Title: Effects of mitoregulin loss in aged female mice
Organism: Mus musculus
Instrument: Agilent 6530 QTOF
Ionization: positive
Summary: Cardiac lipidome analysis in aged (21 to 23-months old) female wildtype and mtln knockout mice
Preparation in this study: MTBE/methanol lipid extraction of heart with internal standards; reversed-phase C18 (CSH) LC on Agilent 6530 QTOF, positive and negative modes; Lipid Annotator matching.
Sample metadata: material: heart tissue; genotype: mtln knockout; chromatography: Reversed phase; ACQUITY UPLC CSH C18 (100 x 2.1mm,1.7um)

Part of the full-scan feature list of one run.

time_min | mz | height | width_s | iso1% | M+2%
2.86 | 244.190 | 3.0e3 | 14 | - | -
2.86 | 619.748 | 1.9e3 | 40 | - | -
2.88 | 533.414 | 2.2e3 | 9 | 35 | -
2.89 | 658.509 | 1.5e4 | 15 | 37 | 11
2.89 | 721.118 | 1.9e3 | 37 | - | -
2.90 | 614.484 | 2.0e4 | 16 | 36 | 9
2.90 | 287.158 | 4.0e3 | 9 | 26 | -
2.90 | 493.317 | 2.4e3 | 43 | - | -
2.91 | 510.358 | 7.3e3 | 9 | 32 | -
2.91 | 664.736 | 2.6e3 | 14 | - | -
2.91 | 720.449 | 2.5e3 | 40 | - | -
2.91 | 528.435 | 2.4e3 | 12 | - | -
2.91 | 541.046 | 2.1e3 | 7 | - | -
2.94 | 664.067 | 3.6e3 | 17 | - | -
2.94 | 326.305 | 3.6e3 | 16 | 28 | -
2.95 | 531.306 | 3.6e3 | 6 | - | -
2.95 | 532.317 | 1.8e3 | 9 | - | -
2.95 | 434.280 | 1.8e3 | 5 | - | -
2.96 | 395.356 | 7.9e3 | 16 | - | -
2.96 | 618.381 | 5.9e3 | 9 | 47 | -
2.96 | 498.319 | 1.7e3 | 18 | - | -
2.97 | 548.301 | 1.5e4 | 8 | - | -
2.97 | 439.199 | 5.4e3 | 9 | 26 | -
2.97 | 632.394 | 2.9e3 | 8 | 53 | -
2.97 | 421.354 | 1.9e3 | 12 | - | -
2.98 | 350.326 | 1.9e4 | 16 | 21 | 13
2.98 | 420.403 | 2.0e3 | 15 | - | -
2.98 | 443.334 | 1.9e3 | 16 | - | -
3.00 | 333.300 | 9.6e3 | 19 | - | -
3.00 | 348.288 | 2.5e3 | 16 | - | -
3.00 | 355.282 | 2.3e3 | 17 | - | -
3.00 | 464.430 | 2.0e3 | 17 | - | -
3.01 | 306.299 | 2.8e3 | 16 | - | -
3.01 | 452.368 | 2.4e3 | 8 | - | -
3.01 | 308.294 | 1.7e3 | 12 | - | -
3.03 | 377.325 | 1.4e4 | 16 | 20 | 5
3.03 | 289.277 | 4.0e3 | 14 | - | -
3.04 | 441.440 | 5.6e3 | 10 | 27 | -
3.04 | 392.303 | 4.1e3 | 9 | - | -
3.04 | 455.456 | 3.2e3 | 9 | - | -
